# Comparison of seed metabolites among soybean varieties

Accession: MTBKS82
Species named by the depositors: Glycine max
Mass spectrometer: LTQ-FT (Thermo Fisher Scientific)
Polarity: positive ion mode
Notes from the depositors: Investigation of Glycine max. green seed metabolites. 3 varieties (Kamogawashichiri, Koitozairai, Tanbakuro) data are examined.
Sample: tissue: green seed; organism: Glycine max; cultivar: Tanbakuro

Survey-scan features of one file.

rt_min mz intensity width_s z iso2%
40.04 780.662 9.9e2 23 - -
40.04 380.027 8.3e2 59 - -
40.04 369.733 7.9e2 11 - -
40.08 1132.706 1.5e3 51 - -
40.08 812.544 1.5e3 37 - -
40.08 626.279 1.1e3 32 - -
40.08 1124.559 1.1e3 13 - -
40.08 739.591 1.0e3 34 - -
40.12 551.352 2.5e3 28 - -
40.12 781.594 1.6e3 27 - -
40.12 1140.745 1.4e3 133 - -
40.12 1120.818 9.0e2 23 - -
40.15 1124.596 9.0e2 42 - -
40.15 376.010 7.1e2 17 - -
40.18 378.038 3.5e3 31 - -
40.18 694.453 1.7e3 41 - -
40.18 1124.713 1.5e3 34 - -
40.18 710.475 1.3e3 15 - -
40.18 1119.604 1.2e3 57 - -
40.22 1139.742 2.0e3 124 - -
40.22 810.893 1.1e3 46 - -
40.22 739.420 9.9e2 25 - -
40.22 390.279 8.0e2 15 - -
40.26 379.039 4.2e3 138 - -
40.26 1118.776 2.7e3 115 - -
40.26 763.532 1.5e3 33 - -
40.26 798.563 1.4e3 29 - -
40.26 782.521 1.2e3 57 - -
40.26 781.626 1.2e3 52 - -
40.26 520.347 9.6e2 23 - -
40.26 369.263 9.0e2 18 - -
40.26 746.527 8.8e2 35 - -
40.26 1101.833 8.7e2 13 - -
40.29 378.016 2.5e3 40 - -
40.29 376.019 2.5e3 46 - -
40.29 996.487 1.7e3 15 - -
40.29 1123.761 1.4e3 31 - -
40.29 810.852 1.1e3 65 - -
40.29 685.498 1.1e3 45 - -
40.33 740.532 2.2e3 33 - -
